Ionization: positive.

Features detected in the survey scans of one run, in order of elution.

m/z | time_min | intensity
102.128 | 15.10 | 1.2e1
612.543 | 15.10 | 1.0e1
590.572 | 15.11 | 2.7e1
678.699 | 15.11 | 2.0e1
482.479 | 15.11 | 1.9e1
628.589 | 15.11 | 1.6e1
635.633 | 15.11 | 1.6e1
686.652 | 15.11 | 1.6e1
163.997 | 15.11 | 1.5e1
154.994 | 15.11 | 1.4e1
618.601 | 15.12 | 2.7e1
413.276 | 15.12 | 2.3e1
492.445 | 15.12 | 2.1e1
526.530 | 15.13 | 2.3e1
549.518 | 15.13 | 1.9e1
137.965 | 15.13 | 1.4e1
112.083 | 15.13 | 1.1e1
524.524 | 15.14 | 3.5e1
510.505 | 15.14 | 2.7e1
588.549 | 15.14 | 2.6e1
302.903 | 15.14 | 1.0e1
453.789 | 15.15 | 4.2e1
447.255 | 15.15 | 3.3e1
598.466 | 15.15 | 2.0e1
674.658 | 15.15 | 1.9e1
647.634 | 15.15 | 1.4e1
665.660 | 15.15 | 1.1e1
607.596 | 15.15 | 2.0e1
605.593 | 15.15 | 1.7e1
547.496 | 15.15 | 1.4e1
273.173 | 15.15 | 1.0e1
504.462 | 15.15 | 1.0e1
559.382 | 15.16 | 4.2e1
522.503 | 15.16 | 3.8e1
644.619 | 15.16 | 2.2e1
656.619 | 15.16 | 1.9e1
541.548 | 15.16 | 1.0e1
624.552 | 15.16 | 9.5e0
100.958 | 15.17 | 2.9e1
554.437 | 15.17 | 2.6e1
532.482 | 15.17 | 2.5e1
616.572 | 15.17 | 2.0e1
101.964 | 15.17 | 1.7e1
536.512 | 15.18 | 3.2e1
622.633 | 15.18 | 2.7e1
494.469 | 15.18 | 2.3e1
560.376 | 15.18 | 1.6e1
927.250 | 15.18 | 1.3e1
562.537 | 15.19 | 4.1e1
101.010 | 15.19 | 4.0e1
138.983 | 15.19 | 3.7e1
117.963 | 15.19 | 3.3e1
137.970 | 15.19 | 1.6e1
694.644 | 15.19 | 1.1e1
284.911 | 15.20 | 4.7e1
156.991 | 15.20 | 2.5e1
624.650 | 15.20 | 2.5e1
163.992 | 15.20 | 2.1e1
506.476 | 15.20 | 2.0e1
167.989 | 15.20 | 2.0e1
528.544 | 15.20 | 1.2e1
147.955 | 15.20 | 1.1e1
101.508 | 15.20 | 4.6e1
594.589 | 15.20 | 3.3e1
113.517 | 15.20 | 1.7e1
672.655 | 15.20 | 1.5e1
521.485 | 15.20 | 1.1e1
453.782 | 15.21 | 4.8e1
113.965 | 15.21 | 4.4e1
602.571 | 15.21 | 2.8e1
648.646 | 15.21 | 2.6e1
650.656 | 15.21 | 2.6e1
586.533 | 15.21 | 2.5e1
508.272 | 15.21 | 2.2e1
124.967 | 15.21 | 1.8e1
183.968 | 15.21 | 1.8e1
302.904 | 15.21 | 1.7e1
215.120 | 15.21 | 1.0e1
510.510 | 15.22 | 4.3e1
590.558 | 15.22 | 2.7e1
662.657 | 15.22 | 2.6e1
692.683 | 15.22 | 1.5e1
497.480 | 15.22 | 1.2e1
538.532 | 15.23 | 4.2e1
508.486 | 15.23 | 2.7e1
465.264 | 15.23 | 1.9e1
591.571 | 15.23 | 1.8e1
647.442 | 15.23 | 1.6e1
137.965 | 15.23 | 1.5e1
928.226 | 15.23 | 1.3e1
544.485 | 15.23 | 1.2e1
639.164 | 15.23 | 1.1e1
524.400 | 15.23 | 9.1e0
494.807 | 15.24 | 3.6e1
548.516 | 15.24 | 3.4e1
622.638 | 15.24 | 3.4e1
567.562 | 15.24 | 2.2e1
553.543 | 15.24 | 1.9e1
619.599 | 15.24 | 1.7e1
111.970 | 15.24 | 1.6e1
341.887 | 15.24 | 1.1e1
632.616 | 15.25 | 3.5e1
472.331 | 15.25 | 1.9e1
572.512 | 15.25 | 1.9e1
103.955 | 15.25 | 1.6e1
470.467 | 15.25 | 1.3e1
716.678 | 15.25 | 1.3e1
114.016 | 15.25 | 3.1e1
506.467 | 15.25 | 2.6e1
676.682 | 15.25 | 2.1e1
369.296 | 15.25 | 1.6e1
514.528 | 15.25 | 1.4e1
172.987 | 15.25 | 1.0e1
223.992 | 15.26 | 4.9e1
606.594 | 15.26 | 4.2e1
592.583 | 15.26 | 4.1e1
588.555 | 15.26 | 2.7e1
567.562 | 15.26 | 2.2e1
101.967 | 15.26 | 2.0e1
102.505 | 15.26 | 1.2e1
513.519 | 15.26 | 1.2e1
245.878 | 15.27 | 3.9e1
620.606 | 15.27 | 3.2e1
541.210 | 15.27 | 2.3e1
510.398 | 15.27 | 2.2e1
630.605 | 15.27 | 2.1e1
529.267 | 15.27 | 1.9e1
447.245 | 15.27 | 1.5e1
188.981 | 15.27 | 1.4e1
580.578 | 15.28 | 3.7e1
146.981 | 15.28 | 2.6e1
644.611 | 15.28 | 2.4e1
313.904 | 15.28 | 2.0e1
577.548 | 15.28 | 1.6e1
109.521 | 15.28 | 1.5e1
700.671 | 15.28 | 1.4e1
677.677 | 15.28 | 1.2e1
110.523 | 15.28 | 9.1e0
657.622 | 15.28 | 9.1e0
566.572 | 15.29 | 4.7e1
496.488 | 15.29 | 3.0e1
140.960 | 15.29 | 2.9e1
450.390 | 15.29 | 2.3e1
605.583 | 15.29 | 2.0e1
642.597 | 15.29 | 1.9e1
549.529 | 15.29 | 1.7e1
137.969 | 15.29 | 1.7e1
519.481 | 15.29 | 1.1e1
562.537 | 15.30 | 4.2e1
568.585 | 15.30 | 3.0e1
494.470 | 15.30 | 2.5e1
546.511 | 15.30 | 2.4e1
690.670 | 15.30 | 2.1e1
666.671 | 15.30 | 2.0e1
113.516 | 15.30 | 1.9e1
595.603 | 15.30 | 1.9e1
163.988 | 15.30 | 1.6e1
338.348 | 15.31 | 1.7e1
651.674 | 15.31 | 1.6e1
622.619 | 15.31 | 3.4e1
472.340 | 15.31 | 2.2e1
500.538 | 15.31 | 9.5e0
536.521 | 15.32 | 4.8e1
518.471 | 15.32 | 2.3e1
484.493 | 15.32 | 1.9e1
678.679 | 15.32 | 1.9e1
436.368 | 15.32 | 1.3e1
183.965 | 15.32 | 1.3e1
559.139 | 15.33 | 4.8e1
554.564 | 15.33 | 3.1e1
664.673 | 15.33 | 2.4e1
688.666 | 15.33 | 2.2e1
581.596 | 15.33 | 2.0e1
603.395 | 15.33 | 1.8e1
224.997 | 15.33 | 1.3e1
136.022 | 15.33 | 9.3e0
508.491 | 15.34 | 3.0e1
676.664 | 15.34 | 2.2e1
527.546 | 15.34 | 1.2e1
111.474 | 15.34 | 1.1e1
113.966 | 15.35 | 4.5e1
101.010 | 15.35 | 3.6e1
632.625 | 15.35 | 3.4e1
245.876 | 15.35 | 3.0e1
674.662 | 15.35 | 2.5e1
647.631 | 15.35 | 1.7e1
540.553 | 15.36 | 4.1e1
522.502 | 15.36 | 3.6e1
520.489 | 15.36 | 3.0e1
610.629 | 15.36 | 3.0e1
593.285 | 15.36 | 2.8e1
660.650 | 15.36 | 2.2e1
549.517 | 15.36 | 1.9e1
570.594 | 15.36 | 1.5e1
639.668 | 15.36 | 1.4e1
185.119 | 15.36 | 1.3e1
510.497 | 15.36 | 3.8e1
574.536 | 15.36 | 3.1e1
546.502 | 15.36 | 3.0e1
638.652 | 15.36 | 2.8e1
